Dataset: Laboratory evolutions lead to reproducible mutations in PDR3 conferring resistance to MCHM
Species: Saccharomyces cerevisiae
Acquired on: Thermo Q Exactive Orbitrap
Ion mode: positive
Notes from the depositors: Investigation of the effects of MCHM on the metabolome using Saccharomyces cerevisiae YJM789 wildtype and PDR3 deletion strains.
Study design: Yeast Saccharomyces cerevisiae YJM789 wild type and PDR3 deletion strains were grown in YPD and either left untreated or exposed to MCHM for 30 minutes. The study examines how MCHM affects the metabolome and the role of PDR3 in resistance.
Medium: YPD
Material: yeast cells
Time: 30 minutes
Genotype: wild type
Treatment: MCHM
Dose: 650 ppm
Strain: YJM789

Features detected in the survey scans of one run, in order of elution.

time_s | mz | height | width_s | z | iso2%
240 | 117.066 | 7.1e4 | 24 | - | -
240 | 174.954 | 6.5e4 | 8 | - | -
240 | 565.567 | 6.3e4 | 10 | - | -
240 | 139.050 | 6.1e4 | 10 | - | -
240 | 127.051 | 5.7e4 | 18 | - | -
241 | 101.072 | 1.9e6 | 7 | - | -
241 | 140.046 | 5.9e4 | 8 | - | -
241 | 191.962 | 5.9e4 | 10 | - | -
241 | 186.076 | 5.5e4 | 9 | - | -
241 | 185.092 | 4.1e4 | 9 | - | -
241 | 84.058 | 1.5e6 | 27 | 1 | -
241 | 97.077 | 2.8e5 | 24 | - | -
241 | 144.066 | 1.5e5 | 24 | - | -
241 | 162.076 | 1.0e5 | 18 | - | -
241 | 103.064 | 7.8e4 | 28 | - | -
241 | 375.238 | 7.8e4 | 23 | - | -
241 | 183.966 | 6.3e4 | 9 | - | -
241 | 127.112 | 5.2e4 | 11 | - | -
241 | 118.050 | 4.9e4 | 6 | - | -
242 | 171.077 | 1.0e5 | 18 | - | -
242 | 62.061 | 6.3e4 | 13 | - | -
242 | 213.112 | 5.9e4 | 12 | - | -
242 | 57.071 | 5.5e4 | 10 | - | -
243 | 147.077 | 1.3e5 | 14 | - | -
243 | 247.154 | 5.4e4 | 13 | - | -
244 | 83.086 | 5.8e4 | 14 | - | -
244 | 85.085 | 5.7e4 | 18 | - | -
244 | 125.097 | 5.1e4 | 8 | - | -
244 | 322.186 | 4.5e4 | 6 | - | -
245 | 83.050 | 3.6e5 | 6 | - | -
245 | 279.159 | 1.1e5 | 20 | - | -
245 | 269.211 | 7.0e4 | 14 | - | -
245 | 303.290 | 6.8e4 | 19 | - | -
245 | 269.176 | 6.6e4 | 26 | - | -
245 | 227.164 | 6.5e4 | 36 | - | -
245 | 195.138 | 6.2e4 | 51 | - | -
245 | 241.144 | 6.2e4 | 43 | - | -
245 | 165.091 | 6.0e4 | 4 | - | -
245 | 292.176 | 5.9e4 | 13 | - | -
245 | 237.149 | 5.8e4 | 18 | - | -
